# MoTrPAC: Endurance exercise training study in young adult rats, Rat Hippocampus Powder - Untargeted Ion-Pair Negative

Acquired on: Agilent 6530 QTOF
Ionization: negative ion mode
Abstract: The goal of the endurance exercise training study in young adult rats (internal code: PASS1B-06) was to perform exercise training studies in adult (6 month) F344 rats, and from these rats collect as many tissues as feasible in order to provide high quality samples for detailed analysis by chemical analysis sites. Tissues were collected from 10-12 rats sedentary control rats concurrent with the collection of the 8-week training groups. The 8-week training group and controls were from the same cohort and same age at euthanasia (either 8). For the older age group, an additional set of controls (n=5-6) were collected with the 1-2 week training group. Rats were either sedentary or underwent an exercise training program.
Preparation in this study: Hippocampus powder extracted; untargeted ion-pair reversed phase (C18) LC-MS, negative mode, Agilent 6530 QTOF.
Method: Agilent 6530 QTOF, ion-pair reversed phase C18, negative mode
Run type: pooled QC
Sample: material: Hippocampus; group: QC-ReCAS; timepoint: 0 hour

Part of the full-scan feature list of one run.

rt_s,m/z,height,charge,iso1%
885,789.243,4.4e3,-,-
888,544.276,6.5e3,1,31
889,665.095,6.9e3,1,29
889,580.117,6.8e3,1,27
889,750.072,5.3e3,-,-
889,557.426,4.3e3,-,-
889,920.026,4.0e3,1,31
890,325.185,1.2e5,1,29
890,589.389,3.0e4,1,37
890,410.162,1.8e4,1,26
890,524.279,7.6e3,1,29
890,835.050,4.6e3,-,-
890,651.376,4.0e3,1,54
891,495.140,1.1e4,1,20
891,407.188,6.8e3,1,23
891,293.179,6.3e3,1,28
891,653.302,4.6e3,1,39
892,500.279,3.7e4,1,30
892,585.257,1.1e4,1,25
892,555.305,7.6e3,1,39
892,552.331,5.6e3,1,37
892,582.280,4.6e3,-,-
892,826.470,4.4e3,1,44
892,670.233,3.8e3,1,41
894,581.321,2.8e4,-,-
894,579.349,9.1e3,-,-
894,844.517,6.2e3,1,57
894,666.298,5.4e3,-,-
897,629.321,1.4e4,1,36
897,626.346,1.1e4,1,46
897,496.313,4.3e3,1,40
898,868.519,5.5e3,1,58
899,605.321,9.7e4,1,30
899,602.347,9.0e4,1,35
899,690.299,1.4e4,1,27
899,687.324,8.9e3,1,37
899,860.253,8.4e3,1,32
899,528.275,8.3e3,1,30
899,1148.652,7.4e3,1,55
899,775.276,6.8e3,1,34
899,571.291,6.8e3,-,-
899,945.231,5.9e3,1,34
899,1030.208,4.5e3,1,33
899,526.295,4.1e3,-,-
900,684.350,1.0e4,1,35
900,1115.185,3.9e3,1,30
901,718.417,1.7e4,1,47
901,1124.652,8.8e3,1,56
901,655.422,8.0e3,1,52
901,540.331,5.1e3,1,34
901,543.305,4.3e3,-,-
902,476.279,8.2e3,1,26
903,581.321,1.4e5,1,29
903,578.347,1.3e5,1,33
903,339.200,4.9e4,1,22
903,666.299,1.7e4,1,30
903,660.350,1.4e4,1,41
903,663.324,1.3e4,1,28
903,1100.653,1.3e4,1,66
903,836.254,1.3e4,1,31
903,603.404,1.0e4,1,39
903,921.232,8.6e3,1,25
903,858.533,7.9e3,1,48
903,362.237,6.5e3,-,-
903,1185.632,5.7e3,1,76
903,1006.208,5.1e3,1,39
903,745.326,4.3e3,1,35
903,509.156,3.9e3,-,-
903,1097.678,3.8e3,1,68
904,751.276,7.2e3,1,50
904,424.178,6.4e3,1,24
904,1091.186,3.9e3,1,39
905,597.305,7.1e3,1,30
906,698.287,9.1e4,1,38
906,695.312,8.2e4,1,43
908,631.338,4.2e3,1,41
909,557.321,5.4e4,1,31
909,554.346,4.1e4,1,32
909,642.299,9.1e3,1,36
909,522.285,6.9e3,-,-
909,727.276,6.2e3,-,-
909,897.231,5.4e3,1,32
909,639.324,4.8e3,-,-
910,388.253,6.2e3,1,22
911,593.302,4.6e3,1,31
911,509.288,4.3e3,1,28
914,301.218,2.9e4,1,22
914,386.195,1.3e4,1,26
914,383.220,1.1e4,1,29
914,607.336,7.9e3,1,40
914,524.319,4.9e3,1,30
914,527.337,4.9e3,1,35
914,625.424,4.8e3,-,-
914,546.302,4.4e3,1,26
914,468.198,4.1e3,1,39
914,465.224,4.0e3,-,-
915,583.336,1.4e4,1,38
915,544.328,1.1e4,1,42
915,604.363,7.7e3,1,35
915,255.233,7.1e3,1,22
915,478.294,6.0e3,-,-
915,687.385,4.0e3,1,48
915,481.331,3.9e3,1,42
916,580.362,1.2e4,1,37
916,601.423,7.2e3,1,42
917,362.195,2.6e4,1,23
917,577.423,1.9e4,1,33
917,444.198,8.2e3,1,21
917,441.223,8.1e3,1,23
917,796.549,7.9e3,1,38
917,528.312,4.2e3,1,26
917,798.563,3.9e3,1,53
918,277.217,9.8e4,1,20
918,772.550,8.5e4,1,45
918,359.220,2.3e4,1,23
918,452.278,2.3e4,1,27
918,854.553,1.0e4,1,49
918,555.442,8.9e3,1,34
918,857.528,7.9e3,1,57
918,947.610,5.4e3,1,51
919,1052.653,4.8e4,1,58
919,527.408,1.8e4,1,38
919,897.231,9.9e3,-,-
919,480.309,8.4e3,-,-
919,718.354,5.1e3,1,35
919,609.410,3.8e3,1,40
920,554.347,3.7e5,1,26
920,557.322,2.6e5,1,28
920,227.202,6.6e4,1,15
920,722.534,5.1e4,1,47
920,636.350,3.2e4,1,33
920,639.325,2.4e4,1,35
920,1049.678,2.2e4,1,59
920,1137.630,1.6e4,1,61
920,309.205,1.3e4,1,19
920,312.179,1.2e4,1,25
920,727.276,1.0e4,1,31
920,477.393,9.2e3,1,33
920,455.411,8.9e3,1,36
920,804.537,7.5e3,1,51
920,721.327,6.5e3,1,35
920,391.208,6.1e3,1,33
920,807.513,5.6e3,1,42
920,1134.657,5.5e3,1,58
920,394.182,4.5e3,1,30
920,540.332,4.2e3,1,32
920,143.992,4.1e3,-,-
920,559.393,3.9e3,-,-
921,642.299,2.6e4,1,29
921,812.253,1.5e4,1,29
921,724.302,4.8e3,-,-
922,146.966,2.5e4,-,-
922,982.208,6.4e3,1,41
922,1067.185,5.9e3,1,33
922,281.249,5.4e3,1,18
922,550.335,4.9e3,-,-
922,1152.164,4.0e3,1,36
922,619.319,3.9e3,1,45
922,413.291,3.7e3,1,36
924,478.294,1.7e4,1,34
924,1078.668,5.9e3,1,68
925,662.365,7.2e3,1,35
926,580.362,6.3e4,1,36
926,583.337,5.6e4,1,33
926,748.549,2.5e4,1,43
926,729.384,9.5e3,1,42
926,668.314,7.8e3,-,-
926,665.340,7.3e3,1,35
926,856.567,6.7e3,1,51
926,923.246,5.2e3,1,25
926,859.544,4.8e3,1,46
926,753.291,4.8e3,1,27
926,423.173,4.2e3,-,-
926,830.552,4.1e3,1,58
926,833.527,3.6e3,1,59
927,253.217,3.2e5,1,18
927,529.424,7.2e4,1,32
927,507.442,6.1e4,1,37
927,338.195,4.4e4,1,20
927,335.220,4.0e4,1,26
927,774.565,3.4e4,1,47
927,611.427,1.4e4,1,47
927,417.224,1.3e4,1,24
927,420.198,1.3e4,1,24
927,614.400,8.5e3,1,36
927,805.629,7.1e3,1,56
927,838.269,5.9e3,1,33
927,1008.222,4.4e3,1,39
927,584.204,3.9e3,1,26
928,848.581,1.5e4,1,50
928,685.443,9.2e3,1,42
928,502.201,7.0e3,-,-
928,499.226,6.1e3,1,27
928,879.645,5.1e3,1,60
929,327.233,1.4e5,1,26
929,603.440,4.0e4,1,50
929,412.211,3.8e4,1,20
929,677.456,2.3e4,1,47
929,409.236,2.2e4,1,27
929,822.566,9.7e3,1,53
929,655.473,7.0e3,1,49
929,688.418,5.4e3,1,58
930,494.214,5.9e3,1,31
930,491.239,4.6e3,1,44
930,497.189,3.7e3,1,26
930,607.494,3.7e3,-,-
931,599.321,8.6e4,1,33
931,684.299,1.3e4,1,33
931,769.276,5.4e3,1,44
931,681.325,5.2e3,1,35
931,654.364,4.4e3,1,39
931,854.255,4.2e3,-,-
933,436.284,1.8e4,1,22
933,579.440,8.0e3,1,51
933,653.455,5.5e3,1,51
933,606.239,3.8e3,-,-
934,473.283,6.6e4,1,34
934,737.487,5.7e3,1,68
934,558.261,5.0e3,1,22
934,521.262,4.8e3,-,-
935,303.234,2.2e5,1,22
935,388.211,6.6e4,1,23
935,629.455,6.3e4,1,48
935,385.237,4.2e4,1,21
935,607.473,2.0e4,1,50
935,470.214,1.5e4,1,25
935,714.433,1.3e4,1,38
935,467.240,1.1e4,1,32
935,473.189,8.4e3,1,29
935,711.459,8.1e3,1,48
935,798.565,6.7e3,1,60
935,552.217,5.7e3,1,36
935,549.243,4.9e3,1,32
935,955.677,4.7e3,1,60
935,824.584,4.5e3,1,53
935,555.192,4.4e3,1,28
936,524.300,1.4e4,1,29
937,690.433,6.4e3,1,35
937,390.269,4.4e3,1,32
938,605.456,3.7e4,1,49
938,571.337,8.6e3,1,38
938,687.460,7.3e3,1,44
938,907.680,7.0e3,1,53
939,595.320,1.5e4,1,32
940,788.583,1.3e4,1,53
940,568.363,9.3e3,1,41
940,525.243,8.8e3,-,-
940,462.300,7.6e3,1,27
940,774.566,7.2e3,1,43
940,830.441,4.4e3,1,48
940,543.440,3.9e3,1,47
941,279.234,1.0e6,1,22
941,581.456,2.7e5,1,38
941,559.474,1.7e5,1,42
941,364.211,9.6e4,1,21
941,361.237,9.4e4,1,24
941,663.459,6.4e4,1,41
941,883.678,4.5e4,1,65
941,666.434,2.4e4,1,48
941,443.240,2.4e4,1,26
941,965.681,1.7e4,1,70
941,745.462,1.6e4,1,41
941,748.437,1.2e4,1,49
941,528.217,9.9e3,1,29
941,461.145,7.2e3,1,30
941,1047.683,5.8e3,1,64
941,610.221,4.7e3,1,32
941,968.660,4.5e3,1,60
941,827.467,4.2e3,1,40
941,607.246,3.9e3,1,36
942,473.307,2.6e4,1,40
942,446.214,2.2e4,1,24
942,449.189,9.1e3,1,21
942,531.192,6.1e3,1,23
942,609.526,4.6e3,-,-
942,751.411,3.7e3,-,-
943,613.195,4.0e3,-,-
944,631.471,4.1e4,1,42
944,713.474,7.0e3,1,56
944,933.694,5.4e3,1,68
945,329.249,1.1e5,1,23
945,414.226,2.5e4,1,27
945,621.335,1.5e4,1,36
945,716.449,6.7e3,1,39
945,480.310,5.1e3,-,-
946,411.252,1.8e4,1,30
946,681.486,1.2e4,1,52
946,496.229,6.8e3,1,25
946,802.597,6.5e3,1,43
946,543.341,6.0e3,-,-
946,493.254,5.4e3,-,-
947,852.613,7.6e3,1,58
947,569.455,4.3e3,1,40
948,585.352,5.2e4,1,30
948,582.378,4.6e4,1,34
948,267.233,1.8e4,1,20
948,840.284,7.7e3,-,-
948,925.263,6.7e3,-,-
948,619.470,5.0e3,1,37
948,667.356,4.7e3,-,-
948,540.367,4.7e3,1,30
948,671.334,4.2e3,-,-
948,1095.216,4.0e3,-,-
949,349.236,9.6e3,1,20
949,755.307,7.9e3,1,32
949,352.211,7.2e3,1,24
949,415.307,5.9e3,-,-
951,1081.719,4.8e3,-,-
952,389.298,8.6e3,1,21
952,59.015,8.6e3,-,-
952,741.809,4.4e3,-,-
953,569.359,5.1e3,1,32
953,656.831,4.5e3,-,-
954,826.786,5.1e3,-,-
954,715.415,5.0e3,1,48
954,911.764,4.4e3,-,-
955,390.227,1.4e4,1,18
955,472.231,5.1e3,1,17
955,1166.696,4.7e3,-,-
955,996.742,4.4e3,1,11
955,571.854,3.9e3,-,-
956,305.249,4.0e4,1,21
956,387.252,1.2e4,1,28
956,633.487,4.3e3,1,41
956,469.255,3.8e3,-,-
957,650.266,5.3e3,1,29
957,735.243,3.8e3,-,-
958,565.288,1.2e4,1,25
958,562.314,8.1e3,1,26
959,480.310,6.0e4,1,27
959,840.285,1.7e4,1,32
959,925.262,1.1e4,1,36
959,1003.674,9.0e3,1,55
959,1010.240,8.6e3,1,38
959,415.307,6.7e3,1,24
959,828.613,6.7e3,1,50
959,1095.217,5.4e3,1,41
959,1180.194,4.2e3,-,-
959,1088.650,3.6e3,1,67
960,585.353,2.5e5,1,30
960,664.381,3.5e4,1,32
960,1108.717,3.3e4,1,52
960,670.330,2.8e4,1,29
960,755.308,1.2e4,1,31
960,1193.693,1.1e4,1,59
960,749.358,7.0e3,1,40
960,746.384,6.2e3,1,34
960,752.333,5.1e3,1,37
960,568.364,4.5e3,-,-
960,1190.720,3.8e3,1,64
961,582.378,3.5e5,1,31
961,667.355,2.8e4,1,32
961,1105.740,1.4e4,1,73
961,611.527,8.7e3,1,34
961,508.341,6.1e3,1,28
962,863.575,1.5e4,1,50
962,945.577,7.1e3,1,51
963,778.597,2.3e5,1,43
963,860.600,4.0e4,1,50
963,942.603,7.6e3,1,50
964,255.234,1.3e6,1,18
964,511.474,2.7e5,1,36
964,1056.819,1.2e4,1,61
964,583.469,1.0e4,1,31
964,1138.820,5.9e3,1,60
964,586.220,4.0e3,1,44
965,533.455,2.0e5,1,36
965,337.236,9.3e4,1,21
965,340.211,7.4e4,1,23
965,615.458,5.1e4,1,39
965,419.240,2.8e4,1,21
965,811.678,2.5e4,1,53
965,618.433,1.5e4,1,40
965,697.462,1.3e4,1,49
965,893.680,1.2e4,1,63
965,425.188,6.5e3,1,24
965,507.192,4.1e3,1,28
965,975.683,3.7e3,1,57
966,422.214,1.8e4,1,25
966,501.242,9.8e3,1,30
966,504.217,8.6e3,1,23
966,700.436,8.1e3,1,35
966,437.144,4.4e3,1,27
966,779.465,4.2e3,-,-
968,641.474,1.6e4,1,35
968,644.448,7.1e3,-,-
968,723.476,4.1e3,1,48
969,559.471,5.4e4,1,38
969,537.489,4.1e4,1,34
969,863.710,7.6e3,1,53
970,982.991,2.0e5,1,21
970,980.017,9.1e4,1,24
970,804.612,4.3e4,1,54
970,886.615,8.9e3,1,55
970,889.590,5.5e3,1,49
970,611.544,4.9e3,1,46
970,416.242,4.8e3,1,27
971,331.264,4.2e4,1,26
971,413.267,4.0e3,1,32
972,635.502,2.4e4,1,46
